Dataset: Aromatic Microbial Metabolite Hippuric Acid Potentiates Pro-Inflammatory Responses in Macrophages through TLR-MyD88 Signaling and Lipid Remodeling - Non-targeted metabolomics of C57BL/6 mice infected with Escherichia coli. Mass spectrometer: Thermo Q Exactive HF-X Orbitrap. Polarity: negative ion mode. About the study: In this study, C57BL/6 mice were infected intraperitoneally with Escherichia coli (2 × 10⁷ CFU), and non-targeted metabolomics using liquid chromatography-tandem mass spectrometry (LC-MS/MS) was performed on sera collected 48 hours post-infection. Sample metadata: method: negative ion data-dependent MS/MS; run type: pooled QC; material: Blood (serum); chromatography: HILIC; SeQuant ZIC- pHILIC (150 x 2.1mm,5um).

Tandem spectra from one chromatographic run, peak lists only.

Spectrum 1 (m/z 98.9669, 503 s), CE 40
m/e,norm. int.
71.014,100
94.990,31

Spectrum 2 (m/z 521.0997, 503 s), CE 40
m/e,norm. int.
118.980,49
341.041,24
356.817,22
425.112,100

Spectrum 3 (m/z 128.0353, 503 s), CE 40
m/e,norm. int.
57.854,19
98.732,24
104.007,23
104.522,21
106.406,22
118.011,24
128.035,100

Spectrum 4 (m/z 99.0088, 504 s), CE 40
m/e,norm. int.
71.014,92
99.009,100

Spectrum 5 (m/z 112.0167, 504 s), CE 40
m/e,norm. int.
55.280,100
57.735,99
81.129,90
91.319,92

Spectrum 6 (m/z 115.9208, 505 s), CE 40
m/e,norm. int.
78.964,4
99.926,44
109.943,4
115.921,100

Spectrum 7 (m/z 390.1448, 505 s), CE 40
m/e,norm. int.
51.479,17
59.014,26
113.024,19
166.054,100
224.685,19

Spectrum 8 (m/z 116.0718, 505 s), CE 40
m/e,norm. int.
88.112,2
99.926,100
116.072,8

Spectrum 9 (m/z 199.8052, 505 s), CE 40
m/e,norm. int.
57.115,31
88.001,29
94.609,29
100.382,27
115.665,28
117.770,34
118.051,100

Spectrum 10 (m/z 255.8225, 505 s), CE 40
m/e,norm. int.
59.956,91
166.017,100
231.169,99

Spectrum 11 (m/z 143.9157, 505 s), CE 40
m/e,norm. int.
72.416,53
91.634,63
99.926,100

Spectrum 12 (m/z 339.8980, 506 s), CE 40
m/e,norm. int.
66.320,74
68.615,79
88.256,94
160.425,100
275.677,83
304.246,93
306.779,93

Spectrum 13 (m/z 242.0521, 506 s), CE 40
m/e,norm. int.
61.988,100

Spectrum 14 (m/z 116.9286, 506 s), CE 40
m/e,norm. int.
72.009,16
74.025,46
100.926,100
105.890,5

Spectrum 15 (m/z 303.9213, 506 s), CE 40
m/e,norm. int.
79.957,14
99.926,3
100.933,4
115.921,4
116.929,6
124.007,100
125.934,2
170.939,3
291.335,1

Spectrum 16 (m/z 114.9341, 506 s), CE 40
m/e,norm. int.
67.903,1
97.931,34
114.934,100

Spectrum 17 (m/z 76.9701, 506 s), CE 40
m/e,norm. int.
59.967,2
59.985,1
76.970,100

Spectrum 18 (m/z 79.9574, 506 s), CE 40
m/e,norm. int.
57.419,2
61.988,3
73.238,1
79.957,100

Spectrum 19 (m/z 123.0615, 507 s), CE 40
m/e,norm. int.
75.013,7
77.028,22
78.959,13
79.957,100

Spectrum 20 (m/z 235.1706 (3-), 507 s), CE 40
m/e,norm. int.
61.988,2
73.798,1
78.959,1
91.932,1
178.100,4
188.983,1
190.849,12
205.123,2
208.859,3
216.911,6
220.147,100
235.171,8
258.038,1
382.233,1
644.379,2

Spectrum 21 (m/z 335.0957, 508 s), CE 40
m/e,norm. int.
67.660,1
79.957,9
101.048,1
106.412,1
124.007,100

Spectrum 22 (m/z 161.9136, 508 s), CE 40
m/e,norm. int.
59.013,1
61.988,2
71.014,4
72.017,4
85.029,2
86.033,5
96.017,2
99.926,1
114.028,4
115.921,100
161.914,17

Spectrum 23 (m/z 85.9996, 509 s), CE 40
m/e,norm. int.
86.000,100

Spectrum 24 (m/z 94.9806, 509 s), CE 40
m/e,norm. int.
50.352,2
51.332,2
57.686,1
76.970,2
77.970,100
79.957,4

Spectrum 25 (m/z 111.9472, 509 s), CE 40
m/e,norm. int.
70.158,23
79.957,100
101.772,26
104.659,23
110.000,22

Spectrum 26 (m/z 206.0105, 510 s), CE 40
m/e,norm. int.
53.994,1
79.957,14
99.926,3
114.949,1
119.976,18
124.007,100
141.960,2

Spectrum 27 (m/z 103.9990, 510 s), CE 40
m/e,norm. int.
60.009,100
65.688,53
72.394,46
81.135,53

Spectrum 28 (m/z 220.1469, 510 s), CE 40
m/e,norm. int.
55.044,1
126.003,1
129.993,1
135.167,1
148.053,7
205.124,30
220.147,100

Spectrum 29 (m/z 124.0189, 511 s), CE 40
m/e,norm. int.
79.957,100
84.101,1
106.981,3

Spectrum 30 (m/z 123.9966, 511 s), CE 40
m/e,norm. int.
52.281,1
75.132,1
79.957,100
98.435,2
106.981,2

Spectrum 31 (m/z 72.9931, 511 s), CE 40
m/e,norm. int.
72.993,100
73.030,65

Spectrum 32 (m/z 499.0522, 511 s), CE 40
m/e,norm. int.
71.070,4
86.071,4
100.921,5
124.007,100
189.180,4
249.022,18
279.000,4
304.233,4
304.273,5

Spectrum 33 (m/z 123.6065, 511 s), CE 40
m/e,norm. int.
64.970,2
79.957,100
80.965,2

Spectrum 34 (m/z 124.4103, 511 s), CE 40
m/e,norm. int.
52.636,4
54.479,3
55.659,3
79.957,100

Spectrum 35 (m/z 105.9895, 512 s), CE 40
m/e,norm. int.
59.996,100
75.010,4
78.959,9
90.026,4
105.989,10

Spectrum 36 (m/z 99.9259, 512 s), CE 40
m/e,norm. int.
99.701,3
99.926,100

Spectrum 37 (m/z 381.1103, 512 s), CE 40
m/e,norm. int.
67.934,2
69.091,2
79.957,10
113.847,2
124.007,100

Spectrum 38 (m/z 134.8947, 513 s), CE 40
m/e,norm. int.
81.916,2
107.050,4
134.895,100

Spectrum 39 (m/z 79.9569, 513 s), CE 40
m/e,norm. int.
59.950,1
79.957,100

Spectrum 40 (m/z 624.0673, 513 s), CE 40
m/e,norm. int.
62.959,7
123.921,7
124.007,100
249.022,42
299.948,8
391.163,9

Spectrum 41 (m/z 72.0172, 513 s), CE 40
m/e,norm. int.
61.873,12
66.229,14
70.004,13
72.017,100

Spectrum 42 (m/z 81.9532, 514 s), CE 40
m/e,norm. int.
51.987,3
74.923,3
81.953,100

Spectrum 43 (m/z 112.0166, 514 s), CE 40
m/e,norm. int.
61.295,11
78.857,12
79.957,100
82.707,12
92.732,14

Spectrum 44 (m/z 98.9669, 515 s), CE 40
m/e,norm. int.
71.014,100
72.673,15

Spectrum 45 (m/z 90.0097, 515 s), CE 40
m/e,norm. int.
58.554,1
76.080,2
87.249,2
90.010,100

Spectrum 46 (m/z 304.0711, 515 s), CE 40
m/e,norm. int.
79.957,17
124.007,100

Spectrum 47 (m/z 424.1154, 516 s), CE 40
m/e,norm. int.
71.014,10
84.014,19
99.926,19
124.007,31
133.847,12
157.016,13
167.952,25
227.136,13
284.972,9
304.070,11
424.116,100

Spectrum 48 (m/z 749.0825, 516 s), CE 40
m/e,norm. int.
83.868,3
124.007,100
249.022,42
304.240,5
304.286,5
319.222,3
332.019,3
374.038,8

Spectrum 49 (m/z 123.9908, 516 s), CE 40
m/e,norm. int.
57.470,2
59.782,2
77.193,2
78.767,2
79.957,100
98.839,2
106.981,3

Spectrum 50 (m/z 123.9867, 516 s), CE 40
m/e,norm. int.
79.957,100
80.965,3
106.981,3

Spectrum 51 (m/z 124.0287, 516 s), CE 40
m/e,norm. int.
64.970,2
79.957,100
80.965,2
106.981,3

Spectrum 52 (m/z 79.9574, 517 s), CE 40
m/e,norm. int.
79.957,100

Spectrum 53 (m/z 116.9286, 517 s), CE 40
m/e,norm. int.
70.043,7
72.009,23
74.025,48
100.926,100

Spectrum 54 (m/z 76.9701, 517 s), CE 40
m/e,norm. int.
59.967,2
59.985,2
76.970,100

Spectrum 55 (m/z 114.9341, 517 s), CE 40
m/e,norm. int.
54.555,1
62.744,1
97.931,28
102.753,1
109.314,1
114.934,100

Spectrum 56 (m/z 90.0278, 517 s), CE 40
m/e,norm. int.
65.646,100

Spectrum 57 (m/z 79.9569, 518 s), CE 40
m/e,norm. int.
63.892,1
69.929,1
79.957,100

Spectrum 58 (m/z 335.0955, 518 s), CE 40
m/e,norm. int.
56.957,1
75.068,1
79.957,10
124.007,100
227.048,4
227.278,1
304.259,3

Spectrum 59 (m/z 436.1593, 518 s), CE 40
m/e,norm. int.
71.014,45
86.021,41
89.024,32
124.007,100

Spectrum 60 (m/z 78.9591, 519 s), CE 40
m/e,norm. int.
78.919,8
78.959,100

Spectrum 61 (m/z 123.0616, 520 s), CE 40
m/e,norm. int.
64.970,2
77.029,1
78.959,1
79.957,100
80.965,1
94.981,2
106.981,2

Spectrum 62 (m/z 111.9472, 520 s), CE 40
m/e,norm. int.
54.325,15
61.293,13
66.914,14
70.693,18
79.957,100

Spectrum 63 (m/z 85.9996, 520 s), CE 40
m/e,norm. int.
59.793,4
59.911,4
74.455,4
75.662,4
86.000,100

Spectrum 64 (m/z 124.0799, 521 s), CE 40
m/e,norm. int.
64.970,3
79.957,100
84.872,2
106.981,3

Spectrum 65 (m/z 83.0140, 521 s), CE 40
m/e,norm. int.
55.019,100
83.014,44

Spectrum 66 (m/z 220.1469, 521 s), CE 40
m/e,norm. int.
55.036,1
55.044,1
55.047,1
55.933,1
148.053,6
205.124,30
220.147,100

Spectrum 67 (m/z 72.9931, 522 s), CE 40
m/e,norm. int.
51.776,2
72.993,100

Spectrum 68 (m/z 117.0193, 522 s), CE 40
m/e,norm. int.
99.926,100

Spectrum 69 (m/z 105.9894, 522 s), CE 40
m/e,norm. int.
52.842,3
59.996,100
73.307,3
78.959,9
105.990,14

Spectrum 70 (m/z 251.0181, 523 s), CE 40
m/e,norm. int.
79.957,15
81.953,10
81.962,4
124.007,100
126.003,88
126.012,11
136.992,4

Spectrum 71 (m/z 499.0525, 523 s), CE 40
m/e,norm. int.
105.093,4
124.007,100
249.022,18
253.047,5
263.271,5

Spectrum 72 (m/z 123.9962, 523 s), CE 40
m/e,norm. int.
50.527,2
71.457,2
79.957,100
94.793,2
106.981,3
111.809,2

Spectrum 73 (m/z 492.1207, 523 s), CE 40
m/e,norm. int.
53.284,7
60.674,7
124.007,100
127.275,7
281.091,7
286.603,7
367.105,27

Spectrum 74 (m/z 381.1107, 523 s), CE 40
m/e,norm. int.
79.957,11
124.007,100
